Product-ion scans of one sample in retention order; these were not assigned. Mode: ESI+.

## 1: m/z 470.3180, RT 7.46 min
107.0467[45]|119.0456[67]|123.0410[175]|124.0729[29]|133.1018[37]|135.1159[33]|136.0734[1000]|136.1333[30]|137.0780[155]|145.0661[32]|145.0974[67]|146.0570[38]|147.0409[210]|158.0554[31]|159.1118[37]|165.0534[456]|166.0544[80]|182.0777[362]|183.0796[59]|188.9471[31]|191.1716[30]|325.1486[29]|326.3034[46]|356.1680[30]|357.2173[43]|424.3068[42]|467.3553[381]|468.3541[323]

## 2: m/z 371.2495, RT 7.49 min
82.0661[22]|94.0769[24]|95.0858[36]|105.0714[33]|109.0892[24]|143.0728[72]|144.0794[70]|148.9562[21]|160.0740[154]|187.0607[30]|188.0671[115]|189.0635[23]|189.1629[24]|200.0637[37]|252.2648[116]|253.2658[45]|264.2633[1000]|265.2661[282]|270.1545[22]|282.2693[72]|283.0661[23]|310.2621[23]|311.2884[98]|312.2943[47]|324.2672[42]|342.2745[34]|368.4303[24]|369.2870[22]

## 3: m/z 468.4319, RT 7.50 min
85.0272[18]|95.0860[24]|102.0907[104]|123.1132[23]|135.0866[13]|135.1101[11]|136.0731[60]|164.0130[13]|165.0514[44]|182.0765[29]|184.1684[21]|267.2628[11]|294.3082[23]|311.2889[703]|312.2918[187]|313.2974[16]|319.3033[57]|320.3077[15]|328.3125[101]|329.3170[22]|368.3450[1000]|369.3482[216]|370.3485[24]|412.3728[19]|468.4320[449]

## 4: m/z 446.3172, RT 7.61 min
91.0526[30]|95.0480[11]|95.0838[16]|119.0474[112]|121.0995[11]|123.0418[155]|124.0449[12]|135.1149[22]|136.0731[1000]|137.0761[88]|147.0416[125]|148.0452[11]|149.1302[12]|165.0516[697]|166.0549[61]|182.0775[366]|183.0802[34]

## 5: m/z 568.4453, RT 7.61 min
102.0896[65]|123.1147[101]|311.2878[331]|312.2922[69]|328.3149[28]|368.3450[1000]|369.3477[264]|370.3509[33]|394.3586[57]|395.3650[14]|450.4232[11]|568.4451[187]

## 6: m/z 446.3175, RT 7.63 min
91.0531[48]|93.0693[21]|95.0820[17]|107.0836[10]|109.1009[13]|119.0475[146]|121.0628[24]|121.0986[31]|123.0418[196]|124.0415[18]|132.0385[16]|135.1134[18]|136.0731[1000]|136.1180[12]|137.0765[109]|147.0412[125]|147.0761[11]|148.0456[32]|153.0406[15]|158.0570[12]|165.0511[778]|165.0947[18]|166.0560[40]|167.0598[16]|182.0770[403]|183.0814[30]|444.3267[15]|444.3560[12]

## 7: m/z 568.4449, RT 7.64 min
81.0686[12]|102.0903[75]|123.1143[125]|128.1037[14]|177.0758[11]|311.2880[455]|312.2921[61]|328.3227[16]|341.1724[17]|368.3443[1000]|369.3472[306]|370.3504[28]|394.3589[61]|395.3632[14]|568.4451[213]

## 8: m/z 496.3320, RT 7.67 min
91.0530[117]|95.0879[44]|107.0492[62]|119.0451[119]|119.0836[66]|123.0415[206]|133.0982[110]|136.0733[1000]|145.0982[51]|147.0419[146]|147.1129[71]|149.1327[43]|155.0082[66]|161.1264[46]|163.1463[51]|165.0513[761]|171.1140[85]|182.0479[45]|182.0788[309]|185.1332[67]|189.1576[47]|203.1787[87]|231.2089[71]|315.2652[90]|329.2380[90]|330.2471[46]|493.3662[155]|494.3751[138]

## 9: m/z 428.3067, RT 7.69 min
91.0533[377]|105.0667[427]|117.0669[520]|118.0850[290]|119.0828[515]|120.0797[1000]|121.0984[357]|129.0664[500]|131.0838[706]|133.0983[292]|143.0839[427]|145.0980[796]|147.1129[348]|157.0974[593]|159.1113[348]|169.0995[351]|171.1134[744]|175.1103[259]|181.0976[402]|185.1280[536]|187.1450[619]|193.1506[244]|197.1301[291]|201.1600[227]|211.1390[344]|293.2229[229]|411.2874[357]|426.2856[499]

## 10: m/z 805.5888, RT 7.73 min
140.0659[11]|166.0826[10]|327.2235[13]|402.2888[458]|403.2926[116]|404.2984[25]|424.2709[284]|425.2748[77]|426.2882[1000]|427.2922[230]|428.2946[38]

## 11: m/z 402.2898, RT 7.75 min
91.0523[38]|93.0697[34]|103.0519[37]|105.0676[40]|109.0991[36]|118.0837[34]|119.0826[25]|120.0788[1000]|121.0836[54]|129.0679[28]|131.0477[28]|131.0846[24]|133.0991[39]|135.1145[32]|145.0967[30]|147.1122[38]|157.0969[36]|161.1281[35]|166.0834[217]|171.1134[44]|185.1287[32]|203.1756[40]|245.2189[25]|257.2224[30]|269.2201[32]|287.2310[31]|329.1945[27]|402.2893[389]

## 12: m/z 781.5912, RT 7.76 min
118.0847[29]|133.0977[17]|135.1140[30]|166.0814[91]|173.1372[18]|233.1538[17]|245.2211[17]|323.2454[23]|325.2597[18]|327.2225[20]|334.3058[21]|376.2746[87]|377.2826[47]|380.3102[21]|398.2558[23]|400.2768[19]|401.2761[17]|402.2899[774]|403.2913[178]|404.2944[31]|414.2905[22]|424.2712[174]|425.2749[192]|426.2885[1000]|427.2943[296]|428.2973[61]|429.2877[24]|779.5469[16]

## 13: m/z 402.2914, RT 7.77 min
95.0838[13]|103.0534[42]|107.0845[16]|119.0842[12]|120.0789[1000]|121.0820[104]|131.0464[31]|133.0983[15]|135.1147[22]|149.0573[40]|166.0829[242]|167.0869[14]|203.1760[15]|287.2315[12]|402.2897[44]

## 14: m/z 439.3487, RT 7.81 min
107.0835[49]|109.1001[80]|119.0831[67]|121.0997[86]|123.1147[47]|133.0992[110]|135.1147[119]|147.1141[132]|149.1292[105]|153.0889[46]|161.1292[90]|163.1455[74]|175.1439[76]|177.1613[57]|189.1600[433]|190.1626[78]|191.1758[439]|192.1805[52]|201.1592[145]|203.1758[1000]|204.1778[138]|205.1905[113]|215.1769[41]|217.1909[50]|221.1864[54]|249.1811[120]|393.3425[47]|439.3456[50]

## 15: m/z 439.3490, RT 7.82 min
95.0849[51]|107.0840[77]|109.0995[78]|119.0841[128]|121.0999[92]|133.1000[152]|135.1153[119]|147.1143[154]|149.1289[120]|153.0885[47]|161.1299[106]|163.1469[77]|173.1286[39]|175.1450[93]|177.1613[71]|189.1597[439]|190.1638[76]|191.1758[443]|192.1790[49]|201.1599[133]|203.1756[1000]|204.1789[174]|205.1903[94]|215.1758[43]|217.1913[52]|231.2050[43]|249.1820[85]|439.3489[60]

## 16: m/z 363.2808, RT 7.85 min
122.9723[57]|131.0016[70]|140.9842[138]|142.9799[101]|148.9879[65]|149.0061[68]|150.9806[64]|151.0014[68]|153.9900[120]|154.9974[128]|157.0135[71]|161.0101[65]|166.9972[124]|168.9745[80]|169.0089[95]|174.9915[92]|177.0181[92]|179.0127[64]|179.0316[64]|185.0089[107]|186.9855[87]|188.9963[91]|190.9973[80]|194.9889[57]|201.0021[74]|209.0066[108]|361.3154[62]|363.2805[1000]

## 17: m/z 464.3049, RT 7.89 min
124.0770[32]|129.0719[34]|133.9800[28]|152.0833[28]|154.0822[40]|155.9865[32]|181.0658[174]|182.0738[29]|183.0949[31]|188.0674[57]|204.0434[35]|220.0778[31]|234.9086[35]|262.1199[30]|287.2268[37]|294.3106[49]|299.0511[29]|343.1812[47]|347.3324[86]|348.3392[80]|351.2144[73]|402.2169[30]|402.2908[30]|461.4004[1000]|462.1980[62]|462.2903[29]|462.4053[617]|464.3055[523]

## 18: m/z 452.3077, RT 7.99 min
91.0501[68]|103.0544[45]|105.0673[56]|117.0691[52]|119.0827[113]|120.0791[1000]|121.0823[80]|129.0661[69]|131.0839[85]|133.0990[90]|135.0769[66]|145.0975[64]|147.1148[78]|166.0826[575]|167.0881[92]|171.1142[121]|175.1086[49]|175.1468[60]|185.1282[130]|188.0631[119]|189.1230[57]|189.1666[50]|203.1761[117]|245.2210[130]|269.2216[140]|287.2317[113]|450.2888[341]|452.3044[386]

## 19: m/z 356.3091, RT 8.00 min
79.0547[40]|95.0844[123]|97.0983[42]|109.0994[150]|114.0893[50]|118.0855[1000]|119.0920[40]|123.1121[87]|140.9785[36]|140.9955[35]|174.9854[64]|191.1396[35]|197.0147[35]|199.2187[31]|201.0298[36]|205.0237[31]|207.0695[37]|215.0885[31]|242.1251[34]|280.2710[32]|289.0634[31]|295.1457[34]|319.1918[33]|327.3062[38]|335.0570[34]|337.1911[62]|337.3240[46]|338.2013[62]

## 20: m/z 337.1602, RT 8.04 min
116.9809[146]|130.9965[253]|140.9810[432]|142.9740[219]|142.9966[238]|151.0014[145]|153.0163[153]|153.9866[152]|156.9780[301]|157.0156[192]|158.9927[220]|161.0080[201]|165.0175[152]|168.9742[247]|169.0102[161]|170.9921[333]|174.9866[467]|176.9998[156]|185.0112[230]|187.0003[162]|189.0015[1000]|190.0060[136]|190.9962[301]|198.9949[146]|199.0207[140]|201.0003[137]|203.0194[167]|319.1824[189]

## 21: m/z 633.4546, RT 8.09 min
147.1125[76]|195.0922[26]|205.1146[19]|227.0378[18]|239.0415[40]|295.0988[28]|334.2051[18]|335.2079[56]|337.0128[302]|337.1021[19]|337.1937[23]|337.2206[31]|338.2305[23]|351.1984[18]|353.2204[41]|355.0234[33]|393.0770[336]|411.0870[19]|469.1029[53]|525.1672[420]|578.4055[26]|581.2285[1000]|582.2335[52]|612.4451[17]|630.4298[51]|630.5655[18]|631.4409[224]|633.4562[638]

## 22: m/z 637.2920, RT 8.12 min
147.1138[63]|148.1165[11]|175.0116[12]|189.1596[13]|227.0432[11]|239.0420[55]|283.1056[12]|295.1033[28]|337.0161[335]|338.0195[36]|355.0264[20]|393.0775[388]|394.0813[56]|395.0825[11]|411.0868[13]|413.0443[10]|449.1403[12]|469.1073[87]|470.1115[17]|525.1689[416]|526.1729[104]|527.1746[16]|581.2302[1000]|582.2338[286]|583.2390[58]|637.2923[229]

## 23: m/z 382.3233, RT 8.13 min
81.0714[26]|93.0678[75]|94.0736[14]|95.0837[112]|97.0652[22]|97.0998[54]|105.0681[19]|107.0837[67]|109.0993[55]|111.0789[14]|111.1137[18]|118.0842[1000]|119.0868[43]|121.0993[149]|123.1141[28]|135.1145[178]|136.1183[19]|137.1297[18]|139.1110[13]|149.1289[84]|150.1310[14]|153.1248[17]|163.1472[29]|166.1690[14]|177.1622[14]|247.2342[55]|265.2458[46]|336.3193[31]

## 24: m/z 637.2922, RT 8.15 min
107.0823[32]|119.0863[26]|145.0972[27]|147.1148[82]|148.1175[25]|181.1183[26]|184.0678[22]|227.0450[32]|239.0416[53]|279.2351[25]|295.1045[33]|296.1078[22]|337.0170[448]|338.0156[36]|355.0267[43]|360.1814[33]|361.1781[22]|393.0782[482]|394.0868[43]|469.1108[124]|525.1698[527]|526.1750[57]|581.2321[1000]|582.2345[285]|583.2354[74]|634.4506[35]|635.4662[82]|637.2914[208]

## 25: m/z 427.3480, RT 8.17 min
107.0844[180]|109.0993[270]|119.0836[316]|121.0986[277]|133.0978[406]|135.1144[329]|145.0979[278]|147.1136[480]|149.1292[233]|159.1140[525]|161.1290[363]|163.1450[386]|173.1291[393]|175.1446[834]|177.1592[575]|187.1441[413]|189.1597[801]|201.1600[1000]|202.1628[180]|203.1749[336]|215.1754[837]|216.1782[163]|227.1735[165]|229.1903[326]|241.1896[188]|255.2045[164]|409.3368[625]|410.3429[188]

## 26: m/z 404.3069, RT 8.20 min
90.1051[19]|91.0525[48]|103.0522[83]|104.0524[23]|107.0860[21]|109.1024[33]|118.0853[22]|120.0790[1000]|121.0840[107]|131.0461[23]|133.0968[53]|133.1391[20]|135.1135[50]|145.1080[19]|147.1107[36]|149.0567[46]|149.1302[19]|151.1116[27]|158.9673[21]|163.1070[21]|166.0830[335]|173.1245[20]|182.9440[20]|187.1434[19]|216.1751[20]|261.2632[22]|289.2486[59]|404.3061[66]

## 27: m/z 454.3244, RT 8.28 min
91.0544[47]|93.0701[19]|95.0851[36]|107.0850[37]|120.0791[1000]|121.0978[78]|131.0527[35]|132.1001[32]|133.1012[29]|135.1141[34]|145.0996[31]|149.0560[43]|159.1133[24]|166.0837[376]|167.0880[31]|173.1301[45]|175.1425[19]|188.0649[118]|189.1717[18]|191.1756[24]|203.1758[30]|205.1917[43]|271.2383[55]|289.2480[47]|290.2511[18]|308.2952[20]|438.3355[21]|452.3068[405]

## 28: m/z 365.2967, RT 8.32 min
109.0891[36]|110.0444[29]|111.0265[25]|112.1070[24]|124.0774[37]|125.9912[30]|131.0866[45]|138.0894[55]|140.9794[43]|143.9810[41]|152.1012[28]|157.0098[45]|168.0297[30]|175.0044[24]|178.1157[24]|186.9975[26]|194.0845[27]|197.0195[24]|208.1650[33]|209.0449[29]|216.9857[24]|305.2448[28]|307.3023[47]|320.3191[28]|340.2108[24]|346.3070[192]|347.3037[60]|365.2973[1000]

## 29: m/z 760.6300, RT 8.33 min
365.2970[194]|366.2992[49]|418.3220[1000]|419.3255[257]|420.3301[37]

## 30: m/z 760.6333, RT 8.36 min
120.0816[32]|121.0987[31]|151.1493[27]|165.0865[25]|166.0848[39]|174.9875[33]|242.1131[25]|263.0651[29]|357.2010[29]|363.1723[36]|365.2961[215]|366.2985[48]|383.2049[28]|386.1899[29]|395.2941[25]|399.2347[111]|400.2352[38]|401.2384[31]|418.3259[1000]|419.3272[469]|420.3280[88]|451.1680[27]|488.2509[26]|497.4696[36]|616.4296[27]|718.4097[26]|744.4783[25]|757.4196[25]

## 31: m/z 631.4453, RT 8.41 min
147.0771[12]|175.1069[37]|189.1233[12]|195.0984[38]|205.1185[26]|207.0969[18]|209.1109[14]|219.1317[69]|220.1348[16]|247.1269[1000]|248.1305[139]|249.1304[12]|251.1212[406]|252.1241[36]|259.1956[13]|261.1436[17]|275.1922[15]|280.2358[12]|317.2038[90]|318.2070[33]|319.2184[47]|335.2140[112]|336.2177[15]|337.2308[27]|350.2007[17]|461.3193[31]|629.4304[53]|631.4428[151]

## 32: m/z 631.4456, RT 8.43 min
116.0691[12]|151.0739[14]|175.1064[20]|193.1154[35]|195.0988[38]|205.1194[25]|219.1340[49]|247.1273[1000]|248.1324[161]|251.1220[430]|252.1237[38]|259.1988[25]|261.1427[23]|265.1362[20]|275.1902[19]|317.2039[86]|318.2108[51]|319.2185[29]|333.2013[16]|335.1481[12]|335.2151[100]|336.2166[23]|337.2292[26]|353.2232[15]|461.3200[35]|462.3247[12]|629.4310[60]|631.4431[168]

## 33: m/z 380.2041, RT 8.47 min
140.9820[206]|142.9991[402]|145.0138[194]|149.0092[175]|153.0180[286]|156.9805[172]|157.0141[220]|158.0617[202]|167.0349[378]|169.0107[179]|170.9925[440]|171.0305[266]|174.9869[868]|176.9849[329]|181.0484[415]|185.0078[1000]|187.0008[386]|189.0030[750]|190.9977[357]|195.0640[227]|199.0243[832]|203.0184[541]|205.0123[179]|213.0403[290]|217.0343[209]|253.0631[185]|335.1635[289]|355.1902[196]

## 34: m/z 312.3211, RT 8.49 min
88.0738[20]|95.0848[21]|96.0848[20]|97.1016[27]|102.0882[69]|107.0829[28]|108.0892[36]|109.0985[29]|110.1086[18]|112.0864[18]|112.1195[17]|120.0866[23]|121.0987[18]|123.1094[18]|139.1135[29]|159.1116[17]|178.9396[23]|186.0665[21]|198.9190[20]|200.2000[30]|209.1147[18]|233.1934[18]|242.2436[849]|243.2472[145]|254.2733[19]|271.2728[19]|274.2592[33]|312.3204[1000]

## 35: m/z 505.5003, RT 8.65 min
157.9851[13]|161.0164[10]|250.2472[38]|270.1709[11]|277.2552[18]|279.2859[10]|291.2731[43]|292.2781[17]|305.2901[183]|306.2951[50]|307.7798[11]|333.3182[23]|337.1645[19]|352.9245[10]|395.3543[15]|486.5817[11]|487.4904[1000]|488.4949[268]|489.5029[53]|490.4992[13]|505.4988[380]

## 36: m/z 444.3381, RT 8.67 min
91.0510[76]|95.0859[50]|105.0691[52]|119.0865[76]|120.0823[66]|121.1006[73]|132.0448[76]|145.0990[45]|149.1312[116]|154.0788[45]|161.1330[63]|163.9965[49]|165.0843[59]|167.0733[45]|181.0979[43]|185.0121[45]|187.1537[50]|201.1635[66]|226.1262[44]|343.2938[56]|378.3188[85]|379.3109[45]|427.3349[72]|441.3686[86]|442.3219[55]|442.3641[56]|442.4291[56]|444.3357[1000]

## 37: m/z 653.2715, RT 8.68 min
99.0256[70]|147.1147[115]|193.0813[29]|196.9991[38]|239.0425[36]|247.1251[111]|249.1064[36]|255.0205[50]|273.0309[67]|273.1056[34]|311.0824[38]|329.0933[251]|330.0929[61]|352.9948[211]|353.9972[30]|385.1547[63]|409.0578[469]|410.0620[59]|465.1177[30]|485.0876[85]|486.0958[40]|541.1480[616]|542.1509[161]|543.1475[39]|597.2112[1000]|598.2144[251]|599.2091[73]|653.2723[492]

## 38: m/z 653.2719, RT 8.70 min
99.0264[95]|147.1147[222]|175.1069[94]|189.1211[90]|193.0806[138]|195.1007[131]|209.1532[132]|231.0948[178]|245.1129[123]|247.1273[1000]|248.1285[108]|249.1069[420]|273.1068[320]|279.2263[168]|317.2033[100]|319.2232[99]|329.0932[209]|352.9998[136]|359.2126[246]|375.2069[373]|409.0592[307]|485.0863[137]|541.1489[426]|542.1540[182]|597.2095[787]|598.2200[220]|651.4374[92]|653.2684[227]

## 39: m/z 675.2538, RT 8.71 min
130.9979[166]|171.0225[108]|181.0516[116]|184.0691[91]|185.0079[701]|187.0077[84]|197.0607[147]|203.0186[1000]|204.0230[106]|205.0156[322]|237.1086[174]|239.1093[119]|247.1292[129]|265.1039[110]|273.1028[85]|279.2201[134]|363.1723[146]|365.1910[451]|367.1814[136]|371.1576[187]|373.1793[162]|399.2076[136]|407.1350[513]|408.1349[183]|673.3366[115]|673.4398[81]|673.4898[150]|675.2525[593]

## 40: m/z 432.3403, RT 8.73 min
120.0794[600]|138.0522[290]|140.9838[28]|153.0268[34]|166.0470[1000]|166.0839[260]|167.0520[79]|167.0848[29]|170.9896[56]|174.9881[73]|176.9835[36]|177.0168[28]|181.0485[71]|183.0470[22]|185.0089[31]|185.0452[38]|187.0037[38]|189.0034[102]|191.0011[34]|195.0627[37]|200.9983[22]|201.0159[27]|203.0164[67]|217.0328[23]|225.0383[26]|233.0779[29]|253.0691[26]|432.3400[32]

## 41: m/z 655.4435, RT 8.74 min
163.1096[106]|191.0670[119]|193.0800[212]|195.1001[151]|207.0979[147]|219.0973[128]|219.1330[136]|245.1102[84]|247.1249[1000]|248.1277[108]|249.1041[397]|257.1119[74]|273.1077[130]|273.1454[150]|275.1226[92]|277.1402[84]|279.2263[75]|317.2090[91]|335.2159[105]|352.9897[121]|359.2157[149]|361.2234[74]|375.2096[346]|376.2110[75]|377.2217[75]|468.3668[93]|653.4318[205]|655.4423[688]

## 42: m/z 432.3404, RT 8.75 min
82.0662[10]|120.0788[31]|138.0528[329]|139.0562[39]|140.9848[10]|156.9779[17]|161.0088[16]|166.0471[1000]|167.0500[106]|168.0624[30]|170.9940[12]|174.9881[32]|176.9854[16]|181.0511[34]|183.0293[16]|185.0075[15]|189.0020[48]|190.9991[27]|199.0205[19]|201.0258[10]|203.0178[16]|213.0350[27]|221.0820[12]|229.0333[12]|414.3273[11]|432.3346[10]

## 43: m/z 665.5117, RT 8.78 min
95.0854[23]|198.1387[14]|238.2485[14]|252.2686[16]|254.2436[19]|270.2710[21]|294.2737[32]|298.2665[29]|299.2671[12]|312.1814[13]|312.2830[123]|313.2854[26]|326.2998[23]|339.2748[13]|341.2633[12]|343.2128[19]|359.2083[12]|361.3216[14]|378.2369[12]|488.4749[18]|506.4798[123]|507.4845[20]|524.4944[1000]|524.6522[14]|525.4980[406]|526.5062[60]|663.4568[58]|663.5240[17]

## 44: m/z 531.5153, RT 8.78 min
104.1094[19]|117.1001[19]|119.0855[20]|123.0891[19]|123.1139[16]|125.9950[19]|150.1397[19]|161.1365[17]|163.1424[19]|173.0732[16]|185.0089[16]|233.2230[17]|235.0425[16]|254.2202[23]|272.1535[19]|320.2491[17]|331.3036[127]|355.1090[16]|393.0381[17]|503.4186[21]|513.3370[17]|513.5076[1000]|514.4168[18]|514.5085[363]|515.5073[64]|516.4985[18]|529.4631[35]|531.5157[471]

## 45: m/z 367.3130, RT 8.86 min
79.0514[79]|113.0430[72]|114.1138[70]|119.0838[93]|127.0078[63]|130.0633[125]|137.0363[82]|139.0961[50]|140.9830[63]|144.0757[78]|144.9950[53]|145.0174[51]|152.1499[101]|157.0992[79]|174.0930[50]|185.1258[73]|215.0343[50]|278.2939[58]|307.1474[61]|319.3112[86]|348.3120[55]|367.3110[1000]

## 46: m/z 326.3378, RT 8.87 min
84.0877[11]|88.0810[12]|102.0907[61]|116.1042[25]|117.0670[9]|135.1065[11]|142.1192[10]|144.1385[11]|148.9586[9]|172.1646[19]|184.1172[10]|186.1799[22]|211.0991[9]|213.2084[10]|228.8972[10]|238.2454[11]|239.0125[10]|239.0776[16]|256.2591[699]|257.2637[142]|261.8845[11]|263.1203[10]|269.1569[11]|278.1281[9]|284.2915[13]|326.3366[1000]

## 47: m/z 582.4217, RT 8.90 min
86.0998[28]|98.9797[17]|104.1050[87]|115.0515[20]|119.0908[18]|121.1013[19]|125.0001[61]|151.0187[19]|154.0523[17]|165.0898[24]|173.1268[17]|184.0717[581]|185.0743[34]|218.1918[19]|235.0742[17]|258.1179[54]|262.2473[37]|264.2614[18]|280.2595[23]|301.2101[19]|303.2725[22]|308.3261[19]|398.3739[20]|468.3475[65]|469.3657[53]|562.4239[34]|580.4321[90]|582.4236[1000]

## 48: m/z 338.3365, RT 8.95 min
81.0689[41]|91.0574[44]|98.0680[45]|102.0881[63]|117.0634[40]|127.0780[51]|130.9954[33]|134.0934[117]|141.1051[46]|142.9972[42]|143.0834[35]|157.1008[38]|160.0857[32]|161.0955[37]|170.9915[35]|176.9796[35]|187.0038[40]|203.1000[33]|204.0096[48]|256.2599[1000]|256.3209[35]|257.2625[113]|258.2624[52]|266.1854[54]|298.3039[52]|325.9516[47]|336.2608[34]|338.3369[102]

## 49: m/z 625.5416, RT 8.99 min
115.0852[776]|116.0687[120]|133.0945[171]|135.1140[111]|141.0632[112]|159.0777[121]|251.2330[174]|319.3107[86]|347.3008[532]|357.3004[108]|365.3119[452]|366.2959[395]|367.3001[142]|369.3065[85]|383.3222[347]|384.3250[89]|395.9537[87]|401.3264[176]|415.9709[99]|455.9810[102]|475.9872[86]|477.9818[198]|539.9991[231]|558.0024[133]|622.0222[1000]|623.0264[740]|624.0305[178]|625.5418[325]

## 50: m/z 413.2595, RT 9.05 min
92.0484[46]|95.0979[57]|102.0636[49]|107.0811[45]|109.1018[105]|110.1014[43]|111.0904[43]|121.1000[46]|133.1007[45]|147.1184[71]|148.0694[43]|149.0328[50]|150.9632[45]|159.1138[95]|171.0085[89]|177.1614[50]|189.0146[304]|192.0622[48]|198.9647[59]|199.0461[45]|201.1255[45]|240.1472[46]|301.1341[910]|302.1448[49]|367.3056[48]|395.3349[46]|411.3211[73]|413.2596[1000]

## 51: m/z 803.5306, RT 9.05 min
132.0998[52]|162.0838[53]|167.0867[61]|181.1025[87]|182.0972[49]|184.1032[83]|203.0435[48]|205.9154[56]|215.1397[77]|282.9551[53]|301.1358[142]|309.2735[52]|367.3325[69]|376.2479[50]|403.2862[69]|413.2588[1000]|414.2631[214]|415.2665[58]|470.3370[60]|486.1853[52]|525.4080[49]|538.5106[55]|539.5007[71]|540.5098[85]|639.4374[78]|641.4485[65]|748.5010[59]|801.5565[90]

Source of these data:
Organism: Mus musculus
MS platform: impact
Extract: methanol-water (1:1)
Method: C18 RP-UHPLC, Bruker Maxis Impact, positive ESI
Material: caecum tissue
Health: healthy
Dataset: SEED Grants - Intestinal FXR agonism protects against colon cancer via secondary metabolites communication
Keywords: SEED Grants, Mouse, GNPS, Metabolomics
Repository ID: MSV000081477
